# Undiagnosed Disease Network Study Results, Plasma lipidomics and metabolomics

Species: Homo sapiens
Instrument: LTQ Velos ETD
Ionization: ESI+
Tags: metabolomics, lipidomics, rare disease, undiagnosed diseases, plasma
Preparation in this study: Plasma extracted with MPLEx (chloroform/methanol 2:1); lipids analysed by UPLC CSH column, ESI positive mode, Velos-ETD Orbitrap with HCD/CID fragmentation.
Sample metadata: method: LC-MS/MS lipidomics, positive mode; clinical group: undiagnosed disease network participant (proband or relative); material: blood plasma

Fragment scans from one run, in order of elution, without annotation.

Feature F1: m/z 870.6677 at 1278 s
# mz | relative abundance (%)
268.227 | 1.2
685.803 | 1.3
687.474 | 1.2
788.515 | 1.2
810.545 | 1.3
811.540 | 11.6
812.544 | 100.0
852.513 | 2.3

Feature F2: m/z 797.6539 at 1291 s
# mz | relative abundance (%)
184.039 | 100.0
184.953 | 8.3
186.131 | 1.6
527.320 | 1.1
613.571 | 1.3
614.453 | 1.2
656.592 | 1.1
737.542 | 7.5
738.526 | 7.2
755.486 | 3.9
779.633 | 17.0

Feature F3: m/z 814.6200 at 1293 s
# mz | relative abundance (%)
183.972 | 100.0
184.977 | 21.2
185.979 | 2.8
367.159 | 1.6
524.338 | 1.2
525.283 | 1.0
754.636 | 1.0
771.362 | 4.7
796.457 | 3.9
797.628 | 2.0

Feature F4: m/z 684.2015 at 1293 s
# mz | relative abundance (%)
147.066 | 9.3
149.045 | 30.6
207.032 | 9.8
221.084 | 47.4
223.064 | 6.2
225.043 | 29.2
239.095 | 14.0
266.999 | 10.3
281.051 | 19.2
285.010 | 20.3
299.062 | 12.7
341.018 | 100.0
355.070 | 60.7
359.029 | 72.9
400.984 | 17.9
418.995 | 4.5
429.089 | 29.8
475.003 | 6.9

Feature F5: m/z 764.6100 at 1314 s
# mz | relative abundance (%)
184.027 | 100.0
185.031 | 28.9
186.039 | 11.1
525.355 | 1.1
526.343 | 1.5
764.610 | 2.6

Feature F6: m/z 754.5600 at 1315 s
# mz | relative abundance (%)
294.330 | 1.6
295.247 | 2.3
361.198 | 14.8
362.204 | 26.8
363.198 | 16.9
392.234 | 67.0
393.220 | 100.0
394.217 | 53.7
613.487 | 4.0
735.533 | 3.2
736.504 | 24.0

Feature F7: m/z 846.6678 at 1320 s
# mz | relative abundance (%)
184.033 | 3.4
504.296 | 1.3
661.699 | 10.1
663.552 | 1.3
705.538 | 1.1
786.374 | 1.9
787.555 | 13.9
788.596 | 100.0
817.121 | 2.5
828.672 | 1.4
829.591 | 1.4

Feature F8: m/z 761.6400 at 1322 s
# mz | relative abundance (%)
184.036 | 100.0
185.012 | 29.4
186.083 | 10.7
742.694 | 2.3
743.619 | 19.9

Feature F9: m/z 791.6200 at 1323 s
# mz | relative abundance (%)
125.000 | 3.8
184.073 | 100.0
185.077 | 30.3
186.078 | 18.5
187.081 | 1.8

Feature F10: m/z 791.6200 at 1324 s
# mz | relative abundance (%)
184.036 | 100.0
185.047 | 29.4
186.073 | 15.6
187.117 | 1.5
503.706 | 1.2
525.468 | 1.1
526.437 | 1.6
576.611 | 1.8
732.719 | 1.8
762.067 | 4.6
781.928 | 1.7

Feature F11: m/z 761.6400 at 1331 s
# mz | relative abundance (%)
184.017 | 100.0
184.991 | 26.7
186.065 | 11.5
637.432 | 1.9
742.536 | 2.7
743.555 | 19.4

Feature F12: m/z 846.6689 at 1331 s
# mz | relative abundance (%)
184.084 | 3.0
530.374 | 4.7
531.470 | 2.4
641.740 | 2.4
661.630 | 100.0
663.516 | 5.1
664.543 | 4.7
703.659 | 2.2
786.744 | 5.7
787.482 | 86.1
788.517 | 61.1
807.576 | 7.3
811.626 | 2.4
816.215 | 6.4
817.018 | 2.2
828.761 | 5.0
833.577 | 1.8
837.139 | 2.5
